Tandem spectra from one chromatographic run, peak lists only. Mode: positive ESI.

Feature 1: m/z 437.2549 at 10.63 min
mz,intensity
122.096,62
170.997,49
173.008,59
199.036,62
207.222,48
221.279,54
296.338,60
308.838,56
314.168,53
331.173,100
337.986,54
365.361,61
381.251,56
415.264,55
426.656,56
434.467,52
434.716,68
435.222,76

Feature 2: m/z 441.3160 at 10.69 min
mz,intensity
123.010,45
189.004,42
217.123,38
223.100,43
226.946,38
241.103,39
257.128,53
271.740,40
275.105,45
315.164,54
321.217,46
322.966,38
375.250,47
431.784,42
438.247,100
439.190,39
439.236,45
439.283,53

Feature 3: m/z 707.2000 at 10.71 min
mz,intensity
184.073,100
224.059,34
225.037,56
285.007,40
287.009,35
307.768,46
325.395,46
343.015,35
357.061,57
371.094,69
372.098,52
445.120,44
447.113,58
447.147,50
545.752,35
639.538,35
640.503,60
652.088,40

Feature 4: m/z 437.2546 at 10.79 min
mz,intensity
96.927,75
130.965,70
165.002,84
167.032,63
174.990,100
181.047,75
217.106,61
228.153,97
344.797,70
349.176,82
351.176,74
394.201,68
405.739,100
406.850,84
434.297,77
435.208,72
435.264,74

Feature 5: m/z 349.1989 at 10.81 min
mz,intensity
128.106,49
165.012,50
171.990,52
174.075,50
182.208,53
207.916,59
220.106,40
227.280,39
251.144,47
261.138,46
273.215,44
280.144,43
304.257,37
347.124,100
347.167,56

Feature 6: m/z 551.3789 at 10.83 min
mz,intensity
151.111,50
227.196,48
244.122,51
265.256,40
298.343,47
306.186,42
405.143,43
425.207,46
429.369,45
439.833,40
463.309,44
481.260,100
483.285,44
503.229,47
508.348,50
530.545,44
531.539,54
549.313,45

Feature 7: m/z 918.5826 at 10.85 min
mz,intensity
146.981,51
577.518,44
599.502,31
603.535,15
625.510,14
697.458,13
723.483,46
724.492,15
756.549,22
782.567,100
783.572,38
784.577,27
789.996,14
808.570,24
809.595,22
850.557,23
851.568,19
915.597,21

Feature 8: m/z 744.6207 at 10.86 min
mz,intensity
118.136,10
121.104,11
123.114,10
184.072,100
186.078,14
325.205,10
467.286,9
476.174,8
537.927,8
552.524,10
578.537,8
604.544,14
729.586,8
741.467,14
741.560,12
742.518,12
742.577,13
742.957,8

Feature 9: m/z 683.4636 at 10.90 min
mz,intensity
165.087,82
199.053,68
199.095,82
233.154,74
254.122,78
256.064,100
283.263,63
298.273,76
388.306,72
403.199,81
437.241,99
463.388,79
486.364,83
597.310,74
614.379,85
635.320,71
654.927,65
659.716,78

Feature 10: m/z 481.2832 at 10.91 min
mz,intensity
133.983,24
231.077,19
311.694,28
336.250,22
341.899,24
348.980,21
373.260,22
411.224,23
411.728,26
437.237,22
441.293,100
442.311,28
449.224,22
465.300,19
466.997,20
474.291,18
478.330,20
479.245,47

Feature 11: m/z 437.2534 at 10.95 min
mz,intensity
108.039,56
109.098,75
158.966,57
180.000,65
184.985,91
223.160,100
257.001,84
315.163,68
331.174,62
346.195,62
381.170,94
393.188,56
406.719,64
422.321,59
435.225,60
435.322,71
435.356,64

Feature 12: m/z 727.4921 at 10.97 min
mz,intensity
142.058,42
146.983,42
155.105,37
184.071,100
186.137,42
290.166,36
307.693,34
405.136,40
522.285,42
601.306,47
614.762,35
662.470,42
693.068,37
723.445,39
723.504,53
725.428,38
725.565,40
725.675,41

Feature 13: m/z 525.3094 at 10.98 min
mz,intensity
103.064,93
180.930,75
268.291,83
287.154,90
298.346,97
304.973,85
320.879,80
343.366,78
374.299,85
376.211,81
388.841,83
441.705,92
442.173,83
471.221,98
490.820,78
520.019,83
522.304,92
522.763,100

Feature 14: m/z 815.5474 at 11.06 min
mz,intensity
146.981,84
184.075,100
265.288,19
364.293,19
519.033,20
599.509,27
606.532,23
611.565,20
752.198,20
756.549,35
782.572,21
783.573,19
789.848,23
808.585,43
811.607,41
812.598,40
813.519,19
813.608,22

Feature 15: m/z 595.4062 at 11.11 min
mz,intensity
158.978,28
262.251,100
280.267,44
388.267,28
408.417,28
437.337,26
462.374,28
497.204,24
498.278,25
502.171,24
518.743,28
525.292,61
536.146,24
544.558,27
555.518,31
559.285,25
573.751,28
576.600,25

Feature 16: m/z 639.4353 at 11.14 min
mz,intensity
139.015,74
170.090,50
177.162,61
194.080,49
226.959,67
255.237,51
331.126,51
362.189,60
368.398,71
375.288,57
390.387,59
431.916,51
463.178,59
474.261,59
553.288,61
569.307,100
585.534,59
634.720,50

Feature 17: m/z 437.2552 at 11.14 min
mz,intensity
127.137,60
173.077,76
247.240,64
252.874,88
326.890,69
367.204,60
377.218,57
400.276,73
400.340,99
411.232,63
421.037,85
430.235,64
434.305,70
434.367,81
435.176,69
435.236,100
435.321,70

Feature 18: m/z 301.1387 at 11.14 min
mz,intensity
128.936,55
181.058,50
184.887,55
189.145,51
233.108,38
263.080,46
299.102,100
299.184,45
299.225,63

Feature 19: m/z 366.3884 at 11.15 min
mz,intensity
111.118,13
123.109,11
125.130,15
142.119,12
153.128,19
170.156,21
207.084,12
212.202,42
240.226,15
282.279,14
296.292,11
325.327,12
332.347,13
340.187,11
349.346,100
350.350,12
350.960,11
364.165,15

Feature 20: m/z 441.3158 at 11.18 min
mz,intensity
144.083,41
223.112,41
238.943,39
274.061,40
305.981,31
336.732,37
340.180,30
343.144,38
362.197,31
396.417,33
397.308,35
399.278,32
406.301,31
437.236,46
438.241,65
439.243,100
439.335,82
439.771,32

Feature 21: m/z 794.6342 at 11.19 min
mz,intensity
146.982,53
184.074,100
337.270,20
341.304,16
361.273,15
457.229,40
599.494,49
600.504,29
604.533,21
625.520,21
626.511,32
733.505,18
749.514,19
750.509,29
782.566,63
783.569,49
786.606,23
792.594,19

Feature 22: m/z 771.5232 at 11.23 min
mz,intensity
146.980,32
184.072,100
185.077,20
226.948,14
247.198,12
551.491,15
566.887,16
577.512,17
599.506,14
723.495,15
734.566,12
756.557,42
757.554,39
760.595,19
768.541,14
768.590,31
769.501,13
769.585,17

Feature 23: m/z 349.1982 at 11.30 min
mz,intensity
130.949,26
227.199,35
228.204,35
244.759,30
262.790,32
263.083,24
265.963,28
275.208,32
291.294,30
294.058,34
332.242,26
347.133,100
347.297,29

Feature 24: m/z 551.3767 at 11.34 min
mz,intensity
95.962,91
108.078,72
122.096,66
223.088,77
227.202,93
242.078,72
265.963,68
298.352,75
302.750,78
399.361,84
426.229,75
465.230,78
481.258,100
481.380,84
493.251,68
519.215,82
548.862,84
549.217,72

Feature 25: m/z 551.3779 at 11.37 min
mz,intensity
127.034,64
199.095,58
208.168,74
218.915,75
244.124,64
298.365,75
343.269,78
347.257,57
359.147,61
401.259,61
461.770,78
465.242,100
466.244,70
481.264,96
508.418,58
534.098,60
536.344,62
549.307,77

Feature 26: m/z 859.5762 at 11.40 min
mz,intensity
133.082,65
184.075,45
218.915,36
226.947,93
239.225,39
294.945,37
441.296,100
472.403,40
481.261,38
566.341,36
577.511,40
600.523,39
654.557,37
756.551,48
783.573,36
852.563,42
855.596,49
857.477,36

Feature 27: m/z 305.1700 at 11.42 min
mz,intensity
129.988,22
144.946,26
213.253,28
218.203,30
259.007,31
260.851,23
272.028,44
275.033,25
276.043,34
303.104,100
303.129,61

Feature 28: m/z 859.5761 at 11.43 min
mz,intensity
146.983,100
181.119,49
184.087,58
195.102,48
246.149,52
265.956,52
276.850,49
311.268,44
343.051,52
461.228,44
551.362,51
686.936,47
702.857,54
725.533,46
727.462,45
808.582,56
843.962,45
857.541,61

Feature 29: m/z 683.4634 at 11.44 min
mz,intensity
186.085,52
186.123,49
226.952,75
265.956,57
303.141,55
323.120,52
399.015,58
559.582,50
601.294,50
613.341,71
615.441,50
615.484,50
617.362,57
617.444,51
646.366,52
673.926,51
681.332,50
681.373,100

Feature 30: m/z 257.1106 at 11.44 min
mz,intensity
102.091,72
115.034,87
127.034,100
161.034,51
167.086,85
198.189,48
201.774,72
254.925,61
255.119,55
255.208,61

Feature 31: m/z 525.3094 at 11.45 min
mz,intensity
133.080,39
186.047,47
191.142,48
259.209,38
268.268,45
268.298,100
269.302,74
299.356,38
300.066,43
311.195,43
320.173,49
439.178,50
455.297,38
487.317,47
518.327,50
522.256,42
522.598,71
523.366,63

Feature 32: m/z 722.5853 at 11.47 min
mz,intensity
164.030,53
184.073,100
226.949,52
248.220,56
274.196,54
303.713,59
309.191,46
363.926,60
443.391,46
468.305,53
520.790,45
551.737,56
589.479,60
653.502,47
684.416,69
706.471,53
719.241,48
719.565,65

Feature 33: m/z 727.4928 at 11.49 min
mz,intensity
173.155,32
200.950,33
266.217,34
325.737,35
445.367,54
469.934,34
496.828,33
575.321,31
589.480,44
590.490,33
641.344,34
658.390,33
663.448,36
686.448,34
688.451,33
724.563,100
725.450,58
725.492,61

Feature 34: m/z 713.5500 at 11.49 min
mz,intensity
98.120,58
213.059,58
265.963,57
266.252,45
386.267,41
438.233,50
469.378,42
512.416,47
553.337,44
580.434,52
604.202,41
645.547,100
669.642,42
703.482,45
709.033,58
710.462,42
711.431,99
711.584,46

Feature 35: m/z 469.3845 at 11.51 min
mz,intensity
163.157,91
231.189,75
240.162,94
262.319,67
265.969,79
275.119,61
285.793,90
318.886,93
365.141,76
402.943,61
405.123,69
410.389,61
441.800,70
444.887,100
461.784,61
466.326,63
466.442,70
467.257,60

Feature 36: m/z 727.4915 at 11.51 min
mz,intensity
177.107,78
184.073,85
185.071,82
211.132,74
259.116,91
285.080,94
291.237,69
432.123,78
438.403,80
521.452,74
528.294,71
589.478,80
590.494,69
653.701,95
657.369,77
723.505,78
724.507,92
725.447,100

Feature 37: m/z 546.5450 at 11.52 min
mz,intensity
200.073,32
217.082,34
290.836,29
298.345,31
309.814,32
314.281,32
343.225,30
377.148,38
386.677,38
393.207,38
411.975,31
433.116,32
481.259,100
500.287,32
530.381,29
539.713,32
543.283,30
544.331,44

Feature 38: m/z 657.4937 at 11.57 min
mz,intensity
158.968,10
193.083,10
313.276,10
388.765,9
430.929,12
469.921,10
487.339,10
495.307,10
553.350,11
578.833,10
588.345,11
589.397,9
589.482,100
590.480,53
592.507,9
654.503,9
655.367,16
655.495,13

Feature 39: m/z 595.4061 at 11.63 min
mz,intensity
142.968,54
271.278,58
319.277,56
332.224,50
354.911,58
391.930,60
461.335,52
509.273,51
509.339,69
515.328,50
525.295,100
525.339,53
526.292,75
539.321,51
553.013,50
592.381,57
593.267,64
593.385,89

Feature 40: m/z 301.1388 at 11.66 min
mz,intensity
121.100,46
209.223,44
229.026,62
244.122,50
255.081,54
277.321,54
283.175,100
299.111,57
299.202,79

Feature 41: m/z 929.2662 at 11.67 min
mz,intensity
223.062,31
226.949,49
281.052,38
343.014,33
355.071,55
356.073,80
357.069,43
359.027,30
371.100,100
372.103,62
373.098,77
429.088,32
430.085,40
445.121,44
446.118,59
447.117,41
926.281,44
927.276,40

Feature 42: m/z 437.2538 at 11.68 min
mz,intensity
139.114,100
216.254,74
216.924,82
235.121,93
304.153,70
330.327,72
368.139,80
371.146,88
380.968,75
381.325,69
386.654,75
403.251,80
406.325,82
430.186,85
430.780,92
434.206,92
434.254,75
435.196,79

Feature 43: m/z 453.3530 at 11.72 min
mz,intensity
98.981,9
101.058,10
149.025,10
157.083,10
187.036,100
188.040,17
233.191,9
247.081,11
306.800,9
327.110,11
347.170,8
372.154,10
385.302,9
392.214,10
394.222,10
407.915,9
408.189,10
417.498,16

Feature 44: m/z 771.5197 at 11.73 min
mz,intensity
135.119,18
146.981,29
162.956,19
163.147,18
184.072,100
226.949,25
337.277,23
341.264,19
354.305,21
498.906,19
566.879,34
573.492,19
707.451,29
756.547,21
767.503,19
768.538,18
769.450,19
769.585,21

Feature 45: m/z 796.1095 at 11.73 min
mz,intensity
146.981,30
158.965,17
167.823,12
180.109,12
184.072,100
265.261,11
337.289,16
457.237,16
727.470,16
728.467,15
729.463,11
782.559,35
783.562,20
788.612,15
793.502,11
793.603,10
794.515,17
794.595,35

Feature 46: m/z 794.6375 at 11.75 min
mz,intensity
111.993,11
151.148,11
184.075,100
226.956,16
266.259,11
321.271,10
337.276,10
359.277,10
441.295,10
457.239,13
600.496,11
626.506,13
760.681,10
769.872,12
782.573,12
783.576,14
790.603,13
792.578,16

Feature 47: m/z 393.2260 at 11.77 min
mz,intensity
158.961,28
163.154,37
226.941,28
227.205,38
257.924,40
287.144,31
291.220,35
314.179,31
318.858,30
327.178,35
349.851,41
378.336,32
389.413,30
390.168,38
390.266,33
391.200,100
391.265,30
391.324,34

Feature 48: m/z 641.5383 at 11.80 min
mz,intensity
261.138,5
264.266,5
300.897,5
313.259,4
334.178,5
366.367,5
389.131,5
406.835,4
411.309,5
437.400,4
469.378,4
503.787,4
570.306,5
571.263,5
572.471,4
602.525,4
639.295,4
639.404,100

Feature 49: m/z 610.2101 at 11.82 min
mz,intensity
148.064,8
221.084,21
239.096,17
240.100,8
266.997,31
281.052,16
285.008,17
299.061,22
355.069,100
356.072,19
357.070,25
372.099,7
400.986,11
415.035,8
430.383,7
489.055,8
577.128,14
579.138,8

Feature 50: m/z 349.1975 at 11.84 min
mz,intensity
175.117,63
225.138,45
271.249,57
277.995,56
278.217,51
289.160,59
318.166,43
331.145,52
347.132,100
347.229,35

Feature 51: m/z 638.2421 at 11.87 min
mz,intensity
128.052,72
130.904,68
199.093,67
226.951,89
264.264,92
264.289,73
265.199,73
362.924,100
430.909,94
431.062,71
441.304,67
567.291,72
569.317,100
599.317,71
619.561,79
634.186,67
634.296,81
634.443,93

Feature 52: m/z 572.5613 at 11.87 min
mz,intensity
102.039,19
165.092,22
236.986,25
265.957,19
298.968,22
389.073,18
401.253,20
407.482,25
444.864,18
469.366,19
504.941,26
508.479,19
533.475,22
555.450,18
558.450,19
569.313,100
570.316,47
570.440,20

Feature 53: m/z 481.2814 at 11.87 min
mz,intensity
113.856,41
200.175,44
305.165,46
307.191,50
359.888,59
407.137,57
414.062,38
418.336,52
427.772,42
441.302,68
442.291,45
474.791,56
478.326,45
479.232,100
479.288,65
479.330,46
479.411,39
479.781,47

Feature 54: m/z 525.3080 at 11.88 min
mz,intensity
211.043,43
254.139,41
255.060,38
263.856,41
268.292,46
275.037,40
307.292,45
349.238,38
481.377,46
483.291,39
484.971,44
490.776,56
509.386,50
511.422,39
523.226,41
523.254,100
523.518,42
523.591,41

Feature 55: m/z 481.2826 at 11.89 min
mz,intensity
127.152,36
166.093,32
181.085,27
199.093,26
209.039,27
232.129,52
267.101,26
279.143,26
292.240,29
336.259,30
345.208,32
352.114,31
401.285,27
411.084,36
441.301,100
471.417,33
472.834,28
478.289,31

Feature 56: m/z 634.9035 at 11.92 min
mz,intensity
147.077,33
158.961,54
226.953,100
231.084,24
264.271,24
265.957,24
268.259,26
362.923,56
368.388,27
426.974,25
430.916,44
465.207,27
547.773,24
569.312,29
618.617,30
631.424,24
632.569,26
633.115,30

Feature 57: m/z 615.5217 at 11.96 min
mz,intensity
173.127,14
180.069,15
232.205,15
251.179,14
301.059,16
314.277,16
335.260,14
354.339,15
357.085,14
379.928,14
414.714,13
515.763,14
548.458,14
549.180,14
612.180,16
612.328,15
613.341,100
613.429,17

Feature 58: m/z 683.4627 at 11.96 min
mz,intensity
184.118,8
199.090,9
208.212,8
379.273,9
404.431,9
419.227,17
515.583,9
571.397,9
577.108,9
613.337,12
615.315,9
615.494,100
616.499,43
617.500,27
627.609,10
679.471,9
680.571,13
680.958,11

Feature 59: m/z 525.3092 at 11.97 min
mz,intensity
226.951,65
229.002,54
250.256,69
256.272,54
262.945,59
268.300,56
350.198,58
393.196,52
407.197,53
455.339,57
489.411,57
518.324,63
522.363,59
522.549,54
522.611,86
523.264,79
523.432,100
523.598,75

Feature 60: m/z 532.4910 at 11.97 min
mz,intensity
107.084,44
183.107,57
214.109,53
228.220,63
233.802,55
245.112,50
245.723,50
251.034,62
287.107,45
317.092,47
394.890,47
463.771,56
464.199,56
487.323,53
492.144,62
529.335,45
529.815,100
530.286,47

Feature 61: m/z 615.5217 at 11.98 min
mz,intensity
252.264,15
299.074,18
422.161,14
429.373,14
437.196,16
481.262,15
512.307,15
529.584,14
545.339,14
550.443,17
573.495,15
577.413,16
579.360,16
605.546,15
612.582,16
613.182,23
613.339,100
613.480,21

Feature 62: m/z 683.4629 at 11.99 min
mz,intensity
174.081,7
214.120,6
226.948,6
265.094,6
313.269,7
318.169,7
337.288,6
339.293,6
355.065,7
359.212,6
400.901,6
613.346,9
614.339,6
615.492,100
616.501,62
617.506,11
619.521,10
681.510,7

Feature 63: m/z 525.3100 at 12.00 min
mz,intensity
195.057,61
254.142,58
256.070,63
268.311,62
290.121,53
298.342,60
299.060,61
340.114,54
384.708,74
464.460,57
478.373,82
515.857,66
518.558,67
522.257,54
522.590,67
523.203,100
523.526,56
523.600,55

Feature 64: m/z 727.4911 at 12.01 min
mz,intensity
101.098,54
227.205,60
369.358,55
480.251,55
521.448,85
533.525,61
576.506,64
591.564,100
602.496,54
616.563,52
657.379,89
658.394,57
660.331,66
679.678,55
692.397,64
724.527,71
725.431,75
725.520,66

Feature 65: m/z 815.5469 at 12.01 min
mz,intensity
100.111,12
146.979,26
184.072,100
226.953,18
243.122,12
265.270,12
371.249,11
405.123,12
598.912,14
613.547,23
633.517,16
756.593,16
759.520,20
760.557,15
811.534,15
811.583,16
812.613,34
813.622,47

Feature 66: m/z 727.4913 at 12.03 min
mz,intensity
134.085,75
135.004,68
184.074,100
211.208,96
283.260,72
337.274,71
349.193,60
368.892,75
371.169,65
391.261,92
419.211,60
523.509,84
631.288,79
657.362,96
658.372,63
685.427,61
686.469,73
723.431,61

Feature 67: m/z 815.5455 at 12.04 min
mz,intensity
146.984,13
184.073,100
186.080,14
187.036,12
226.949,24
250.177,13
265.267,20
479.211,12
613.357,15
716.672,11
757.506,16
759.532,16
798.659,15
811.580,11
812.610,32
812.703,22
813.321,14
813.628,20

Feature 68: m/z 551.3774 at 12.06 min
mz,intensity
118.091,29
145.964,29
163.114,28
200.099,30
242.202,30
266.285,30
268.300,100
277.945,31
288.153,31
309.171,28
328.169,32
359.020,30
381.201,30
481.260,92
483.288,28
485.357,31
532.542,40
549.325,37

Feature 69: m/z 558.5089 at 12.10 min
mz,intensity
160.976,57
216.921,100
226.953,74
288.152,62
309.195,72
317.662,55
329.222,59
379.246,59
400.352,64
441.750,76
463.277,61
497.702,66
514.338,58
515.316,59
539.104,57
547.851,60
549.692,54
555.318,77

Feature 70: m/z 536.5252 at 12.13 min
mz,intensity
158.966,7
226.961,7
239.103,7
250.251,19
262.253,89
263.255,17
264.262,13
265.960,8
272.157,7
280.261,19
283.286,7
371.214,8
500.484,14
517.340,7
518.491,100
518.547,8
519.496,40
520.494,9

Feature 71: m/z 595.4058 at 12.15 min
mz,intensity
175.085,45
210.225,48
243.125,38
265.268,47
266.281,54
268.295,40
284.293,87
350.353,40
454.205,40
467.500,42
513.465,43
525.281,100
526.292,48
551.558,43
553.949,43
576.561,82
591.379,45
592.392,61

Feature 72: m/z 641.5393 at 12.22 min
mz,intensity
147.076,4
164.088,5
216.119,5
262.300,4
264.271,4
269.300,4
270.908,4
295.176,4
359.178,4
367.391,4
375.196,4
392.230,4
506.860,4
570.304,8
637.657,4
638.395,4
639.406,100
639.599,4

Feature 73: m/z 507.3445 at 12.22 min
mz,intensity
133.018,26
139.070,25
141.132,27
165.012,24
169.121,26
174.044,30
184.107,26
236.245,28
243.125,26
279.097,35
359.167,25
419.219,26
437.238,100
441.262,26
459.272,26
463.205,27
465.760,33
504.316,29

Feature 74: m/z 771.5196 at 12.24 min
mz,intensity
135.003,28
146.980,26
158.963,48
184.075,36
226.949,100
233.081,28
430.917,39
498.902,40
514.425,27
565.911,27
566.880,36
600.499,26
634.876,34
702.407,27
768.542,35
768.589,34
768.658,31
769.498,36

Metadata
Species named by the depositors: Homo sapiens
Mass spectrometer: maXis
Preparation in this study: Samples extracted with ethyl acetate or methanol; analysed by LC-MS/MS on a maXis qTOF instrument.
Run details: extract: ethyl acetate; clinical group: cystic fibrosis
Title: Lung cysticFibrosis tandemMS
